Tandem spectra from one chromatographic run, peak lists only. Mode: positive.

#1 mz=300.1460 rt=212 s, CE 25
| m/z | rel. int. |
|---|---|
| 300.1457 | 100 |
| 89.0603 | 4 |
| 234.9622 | 4 |
| 265.1809 | 3 |
| 230.1235 | 3 |
| 169.9878 | 2 |
| 98.1056 | 2 |
| 110.9171 | 2 |
| 92.9825 | 2 |

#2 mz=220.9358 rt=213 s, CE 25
| m/z | rel. int. |
|---|---|
| 90.9776 | 100 |

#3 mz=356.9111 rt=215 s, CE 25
| m/z | rel. int. |
|---|---|
| 220.9358 | 100 |
| 90.9777 | 75 |
| 288.9230 | 37 |
| 110.9218 | 11 |
| 257.7207 | 11 |
| 256.0629 | 11 |
| 226.8898 | 11 |
| 83.0859 | 10 |
| 92.1008 | 9 |

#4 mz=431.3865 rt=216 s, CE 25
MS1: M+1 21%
| m/z | rel. int. |
|---|---|
| 294.8788 | 100 |
| 158.9650 | 26 |
| 81.0706 | 25 |
| 77.1121 | 22 |
| 226.9512 | 21 |
| 270.8382 | 21 |
| 90.9776 | 20 |
| 86.9374 | 20 |
| 110.9247 | 20 |

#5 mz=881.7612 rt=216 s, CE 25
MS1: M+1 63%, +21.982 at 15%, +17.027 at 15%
| m/z | rel. int. |
|---|---|
| 881.7585 | 100 |
| 599.5017 | 10 |
| 577.5208 | 6 |
| 97.9706 | 4 |
| 625.5197 | 4 |
| 603.5352 | 2 |
| 608.5746 | 2 |
| 579.5317 | 2 |
| 197.1992 | 2 |
| 358.1497 | 2 |
| 298.8705 | 2 |

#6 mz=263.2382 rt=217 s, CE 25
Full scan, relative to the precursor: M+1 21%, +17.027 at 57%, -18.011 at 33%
| m/z | rel. int. |
|---|---|
| 263.2368 | 100 |
| 245.2272 | 63 |
| 81.0710 | 26 |
| 95.0864 | 23 |
| 109.1018 | 22 |
| 123.1178 | 17 |
| 161.1337 | 15 |
| 121.1026 | 15 |
| 164.9215 | 14 |
| 133.1023 | 14 |
| 147.1179 | 14 |
| 135.1179 | 13 |
| 119.0862 | 12 |
| 149.1336 | 11 |
| 175.1492 | 11 |
| 189.1651 | 10 |
| 107.0865 | 9 |
| 217.1967 | 9 |
| 163.1489 | 9 |
| 93.0708 | 7 |
| 151.1120 | 7 |
| 137.1324 | 6 |
| 83.0863 | 6 |
| 105.0712 | 6 |
| 151.1492 | 6 |
| 245.1553 | 6 |
| 97.1023 | 5 |
| 142.9395 | 5 |
| 245.1953 | 5 |
| 165.1646 | 5 |
| 167.9991 | 4 |
| 90.9781 | 4 |
| 131.8961 | 4 |

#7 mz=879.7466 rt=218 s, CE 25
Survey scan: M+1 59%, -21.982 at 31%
| m/z | rel. int. |
|---|---|
| 879.7433 | 100 |
| 577.5225 | 5 |
| 623.4968 | 5 |
| 578.5251 | 5 |
| 579.5380 | 5 |
| 606.5536 | 4 |
| 599.5018 | 4 |
| 597.4843 | 4 |
| 580.5364 | 4 |
| 228.2043 | 3 |
| 95.0865 | 2 |
| 411.7484 | 2 |
| 372.8078 | 2 |
| 233.9574 | 2 |
| 524.1353 | 2 |

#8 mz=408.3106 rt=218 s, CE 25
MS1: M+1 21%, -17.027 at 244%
| m/z | rel. int. |
|---|---|
| 81.0194 | 100 |
| 250.1792 | 92 |
| 90.9775 | 89 |
| 195.1236 | 60 |
| 357.7721 | 40 |
| 108.0425 | 32 |
| 156.9728 | 32 |
| 207.1291 | 31 |

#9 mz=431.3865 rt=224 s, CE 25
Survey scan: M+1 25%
| m/z | rel. int. |
|---|---|
| 294.8805 | 100 |
| 90.9775 | 43 |
| 226.9518 | 23 |
| 352.8649 | 20 |
| 308.2388 | 19 |
| 125.9130 | 17 |

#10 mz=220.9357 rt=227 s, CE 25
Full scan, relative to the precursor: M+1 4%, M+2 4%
| m/z | rel. int. |
|---|---|
| 90.9775 | 100 |

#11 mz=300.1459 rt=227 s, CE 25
| m/z | rel. int. |
|---|---|
| 300.1456 | 100 |
| 95.0858 | 3 |
| 283.2654 | 3 |
| 234.9622 | 3 |
| 123.1179 | 3 |
| 169.9866 | 2 |
| 212.7964 | 2 |
| 121.1020 | 2 |
| 188.0783 | 2 |
| 148.0484 | 2 |

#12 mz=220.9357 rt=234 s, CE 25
| m/z | rel. int. |
|---|---|
| 90.9776 | 100 |

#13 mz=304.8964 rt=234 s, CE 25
| m/z | rel. int. |
|---|---|
| 90.9776 | 100 |
| 287.1665 | 10 |
| 259.1673 | 10 |
| 95.0861 | 10 |
| 106.9513 | 10 |
| 102.9980 | 9 |

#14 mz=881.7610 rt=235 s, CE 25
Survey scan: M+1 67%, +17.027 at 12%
| m/z | rel. int. |
|---|---|
| 881.7587 | 100 |
| 599.5044 | 9 |
| 577.5199 | 8 |
| 603.5361 | 6 |
| 228.0958 | 6 |
| 625.5226 | 5 |
| 97.9711 | 4 |
| 608.5688 | 4 |
| 580.5440 | 3 |
| 728.3369 | 3 |

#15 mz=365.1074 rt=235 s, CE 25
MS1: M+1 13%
| m/z | rel. int. |
|---|---|
| 365.1055 | 100 |
| 90.9775 | 6 |
| 231.2143 | 4 |
| 144.8841 | 4 |
| 203.0541 | 4 |
| 151.1695 | 3 |
| 178.1034 | 3 |

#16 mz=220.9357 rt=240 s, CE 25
| m/z | rel. int. |
|---|---|
| 90.9776 | 100 |

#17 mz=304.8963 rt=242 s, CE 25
| m/z | rel. int. |
|---|---|
| 90.9775 | 100 |
| 236.9079 | 13 |
| 106.9522 | 11 |
| 202.9060 | 10 |

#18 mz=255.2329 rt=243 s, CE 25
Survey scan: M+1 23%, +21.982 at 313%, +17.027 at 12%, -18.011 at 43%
| m/z | rel. int. |
|---|---|
| 135.1174 | 100 |
| 95.0864 | 99 |
| 81.0708 | 78 |
| 109.1021 | 76 |
| 237.1862 | 68 |
| 83.0862 | 66 |
| 121.1020 | 65 |
| 219.1401 | 62 |
| 219.2117 | 60 |
| 255.2318 | 60 |
| 98.9850 | 57 |
| 97.1020 | 56 |
| 123.1174 | 54 |
| 97.0659 | 51 |
| 237.2216 | 46 |
| 149.1328 | 44 |
| 153.1279 | 40 |
| 167.1071 | 39 |
| 173.1334 | 37 |
| 209.1179 | 37 |
| 209.1552 | 37 |
| 107.0863 | 35 |
| 154.1319 | 32 |
| 76.8819 | 31 |
| 125.0961 | 30 |
| 109.0650 | 30 |
| 198.1956 | 28 |
| 191.1438 | 28 |
| 191.1073 | 27 |
| 237.1497 | 26 |

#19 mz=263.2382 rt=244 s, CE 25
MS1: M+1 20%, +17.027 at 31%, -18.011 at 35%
| m/z | rel. int. |
|---|---|
| 263.2371 | 100 |
| 245.2276 | 79 |
| 95.0864 | 31 |
| 81.0708 | 27 |
| 109.1022 | 24 |
| 121.1020 | 16 |
| 123.1180 | 15 |
| 164.9216 | 13 |
| 161.1332 | 13 |
| 175.1490 | 12 |
| 133.1018 | 12 |
| 147.1176 | 12 |
| 149.1335 | 12 |
| 119.0867 | 11 |
| 163.1495 | 10 |
| 107.0866 | 10 |
| 135.1175 | 10 |
| 93.0709 | 10 |
| 83.0865 | 9 |
| 105.0708 | 8 |
| 179.1807 | 8 |
| 97.1020 | 7 |
| 229.8387 | 7 |
| 142.9394 | 7 |
| 165.1639 | 6 |
| 137.1330 | 6 |
| 80.9485 | 5 |
| 137.0963 | 5 |
| 151.1485 | 5 |
| 245.1545 | 5 |
| 132.9881 | 5 |
| 85.1025 | 4 |

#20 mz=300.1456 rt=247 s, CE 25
| m/z | rel. int. |
|---|---|
| 300.1454 | 100 |
| 265.1798 | 4 |
| 95.0857 | 3 |
| 246.2298 | 3 |
| 97.1021 | 2 |
| 292.9706 | 2 |
| 169.9856 | 2 |
| 290.7149 | 2 |
| 295.9277 | 2 |
| 88.0307 | 2 |
| 81.0873 | 2 |
| 122.8466 | 2 |
| 243.2670 | 2 |

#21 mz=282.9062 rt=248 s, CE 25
| m/z | rel. int. |
|---|---|
| 95.0865 | 100 |
| 247.2425 | 94 |
| 81.0707 | 88 |
| 83.0867 | 80 |
| 109.1021 | 80 |
| 97.1021 | 77 |
| 265.2540 | 75 |
| 89.0604 | 70 |
| 135.1174 | 67 |
| 121.1020 | 66 |
| 149.1336 | 61 |
| 265.1811 | 59 |
| 232.9290 | 58 |
| 247.1705 | 55 |
| 265.2190 | 53 |
| 228.8221 | 50 |
| 111.1178 | 44 |
| 100.0769 | 43 |
| 163.1493 | 38 |
| 107.0863 | 36 |
| 250.9397 | 34 |
| 111.0809 | 34 |
| 137.1338 | 29 |
| 97.0650 | 28 |
| 219.1745 | 28 |
| 248.2460 | 28 |
| 141.1281 | 27 |
| 133.0871 | 27 |
| 237.1861 | 27 |
| 125.0984 | 26 |

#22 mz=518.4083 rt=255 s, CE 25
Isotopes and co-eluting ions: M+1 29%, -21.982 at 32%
| m/z | rel. int. |
|---|---|
| 483.3692 | 100 |
| 313.2755 | 96 |
| 226.8062 | 78 |
| 227.1287 | 75 |
| 245.1404 | 64 |
| 189.1127 | 32 |
| 443.0347 | 31 |
| 375.4085 | 28 |
| 292.9875 | 25 |

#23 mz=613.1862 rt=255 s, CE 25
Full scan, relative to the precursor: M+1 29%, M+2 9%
| m/z | rel. int. |
|---|---|
| 358.0674 | 100 |
| 357.0696 | 87 |
| 356.0712 | 83 |
| 577.5189 | 68 |
| 313.2750 | 60 |
| 89.0606 | 54 |
| 355.0723 | 53 |
| 339.2910 | 41 |
| 133.0861 | 33 |
| 300.0628 | 30 |
| 91.0582 | 28 |
| 240.0963 | 28 |
| 241.0915 | 24 |
| 239.0958 | 21 |
| 144.8935 | 21 |
| 302.0578 | 20 |
| 376.0818 | 20 |
| 262.9170 | 18 |
| 96.9777 | 18 |
| 157.8803 | 18 |

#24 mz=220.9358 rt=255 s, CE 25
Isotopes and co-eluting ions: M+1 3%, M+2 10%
| m/z | rel. int. |
|---|---|
| 90.9776 | 100 |

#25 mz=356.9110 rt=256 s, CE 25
| m/z | rel. int. |
|---|---|
| 220.9352 | 100 |
| 90.9778 | 66 |
| 288.9231 | 37 |
| 97.1021 | 9 |
| 110.9213 | 9 |
| 148.1215 | 8 |
| 192.0275 | 8 |
| 175.8774 | 8 |

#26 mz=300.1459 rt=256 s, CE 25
| m/z | rel. int. |
|---|---|
| 300.1457 | 100 |
| 264.2404 | 3 |
| 83.0861 | 3 |
| 230.0995 | 2 |
| 123.1174 | 2 |
| 133.0872 | 2 |
| 168.0374 | 2 |
| 265.1026 | 2 |

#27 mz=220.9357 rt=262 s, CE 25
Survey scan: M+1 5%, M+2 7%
| m/z | rel. int. |
|---|---|
| 90.9776 | 100 |

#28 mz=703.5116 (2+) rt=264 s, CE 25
| m/z | rel. int. |
|---|---|
| 89.0606 | 100 |
| 133.0867 | 85 |
| 177.1130 | 51 |
| 228.8230 | 34 |
| 117.0913 | 22 |
| 153.0793 | 20 |
| 235.6347 | 19 |
| 301.5422 | 17 |
| 238.1526 | 17 |
| 446.7275 | 16 |
| 166.1444 | 16 |
| 121.8707 | 16 |
| 184.0738 | 16 |
| 99.9396 | 15 |
| 116.9680 | 15 |

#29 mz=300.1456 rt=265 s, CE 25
| m/z | rel. int. |
|---|---|
| 300.1459 | 100 |
| 97.1019 | 3 |
| 83.0863 | 3 |
| 81.0709 | 3 |
| 227.0127 | 3 |
| 216.9513 | 3 |
| 77.0097 | 2 |

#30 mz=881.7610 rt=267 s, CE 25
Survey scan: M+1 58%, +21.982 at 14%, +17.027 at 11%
| m/z | rel. int. |
|---|---|
| 881.7587 | 100 |
| 599.5043 | 8 |
| 577.5240 | 5 |
| 625.5181 | 5 |
| 603.5417 | 4 |
| 97.9708 | 4 |
| 592.1184 | 3 |
| 579.5328 | 2 |
| 142.0666 | 2 |

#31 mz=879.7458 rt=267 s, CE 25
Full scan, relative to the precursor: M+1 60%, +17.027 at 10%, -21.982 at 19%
| m/z | rel. int. |
|---|---|
| 879.7433 | 100 |
| 597.4848 | 6 |
| 575.5060 | 5 |
| 580.5499 | 5 |
| 518.8272 | 5 |
| 623.4941 | 5 |
| 184.8383 | 4 |
| 578.5189 | 4 |
| 481.4881 | 4 |

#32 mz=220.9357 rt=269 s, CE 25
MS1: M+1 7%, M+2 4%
| m/z | rel. int. |
|---|---|
| 90.9776 | 100 |

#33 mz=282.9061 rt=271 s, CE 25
| m/z | rel. int. |
|---|---|
| 247.2434 | 100 |
| 95.0866 | 99 |
| 97.1020 | 95 |
| 83.0864 | 92 |
| 81.0710 | 89 |
| 111.1176 | 85 |
| 247.1711 | 81 |
| 149.1337 | 75 |
| 265.2519 | 72 |
| 109.1018 | 70 |
| 135.1181 | 70 |
| 265.1826 | 63 |
| 232.9276 | 62 |
| 250.9408 | 58 |
| 121.1021 | 57 |
| 85.1024 | 56 |
| 89.0604 | 54 |
| 97.0657 | 52 |
| 265.2177 | 49 |
| 128.1083 | 47 |
| 219.1770 | 44 |
| 144.8868 | 40 |
| 99.0808 | 39 |
| 107.0869 | 38 |
| 113.0971 | 37 |
| 177.1658 | 37 |
| 253.1825 | 37 |
| 79.0556 | 33 |
| 111.0817 | 32 |
| 105.0715 | 31 |
| 163.1490 | 30 |

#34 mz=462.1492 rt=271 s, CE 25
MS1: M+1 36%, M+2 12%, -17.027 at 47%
| m/z | rel. int. |
|---|---|
| 359.0292 | 100 |
| 429.0906 | 39 |
| 332.2927 | 29 |
| 167.0567 | 20 |
| 110.9275 | 18 |
| 91.0585 | 14 |
| 355.3186 | 13 |
| 344.3675 | 13 |
| 360.6733 | 13 |
| 307.0046 | 13 |
| 211.1222 | 12 |

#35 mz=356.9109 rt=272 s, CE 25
| m/z | rel. int. |
|---|---|
| 220.9356 | 100 |
| 90.9777 | 52 |
| 288.9231 | 41 |
| 218.8890 | 8 |

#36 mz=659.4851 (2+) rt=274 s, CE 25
| m/z | rel. int. |
|---|---|
| 89.0606 | 100 |
| 133.0866 | 100 |
| 177.1127 | 48 |
| 301.5339 | 41 |
| 585.7207 | 18 |
| 98.2581 | 17 |
| 173.1104 | 16 |
| 301.5696 | 15 |
| 930.7661 | 15 |
| 606.8355 | 15 |
| 127.4425 | 14 |
| 111.0517 | 13 |
| 167.7839 | 13 |
| 126.2084 | 13 |
| 93.9320 | 12 |

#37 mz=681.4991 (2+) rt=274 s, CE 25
| m/z | rel. int. |
|---|---|
| 89.0608 | 100 |
| 133.0869 | 88 |
| 177.1126 | 54 |
| 1269.9722 | 21 |
| 78.6628 | 20 |
| 434.3715 | 20 |
| 720.7776 | 19 |
| 79.0100 | 19 |
| 145.7395 | 19 |
| 239.0112 | 18 |

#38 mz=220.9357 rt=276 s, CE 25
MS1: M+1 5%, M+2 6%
| m/z | rel. int. |
|---|---|
| 90.9776 | 100 |

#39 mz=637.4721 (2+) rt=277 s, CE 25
| m/z | rel. int. |
|---|---|
| 133.0867 | 100 |
| 89.0605 | 91 |
| 228.6420 | 38 |
| 177.1128 | 35 |
| 110.9240 | 23 |
| 831.8139 | 19 |
| 796.4828 | 18 |
| 221.1392 | 18 |
| 85.1020 | 17 |
| 316.1771 | 17 |
| 126.2076 | 17 |
| 238.9709 | 17 |
| 101.2501 | 17 |
| 155.8703 | 17 |
| 103.1294 | 16 |
| 152.0208 | 16 |
| 130.1058 | 16 |
| 168.7315 | 15 |
| 117.2292 | 15 |

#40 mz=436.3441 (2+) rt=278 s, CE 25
| m/z | rel. int. |
|---|---|
| 230.1392 | 100 |
| 149.0235 | 88 |
| 167.0345 | 64 |
| 301.5536 | 59 |
| 78.6658 | 52 |
| 78.3397 | 50 |
| 90.9771 | 45 |
| 236.0133 | 45 |
| 84.4227 | 43 |
| 626.8097 | 43 |
| 75.4103 | 41 |
| 77.9493 | 40 |

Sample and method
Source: Mus musculus
Acquired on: Thermo Q Exactive Plus Orbitrap
Method: positive mode, reversed phase C18
Material: liver
Time: 16 weeks
Treatment: normal diet
Genotype: LBP overexpression knock-in (LBP KI/KI)
Run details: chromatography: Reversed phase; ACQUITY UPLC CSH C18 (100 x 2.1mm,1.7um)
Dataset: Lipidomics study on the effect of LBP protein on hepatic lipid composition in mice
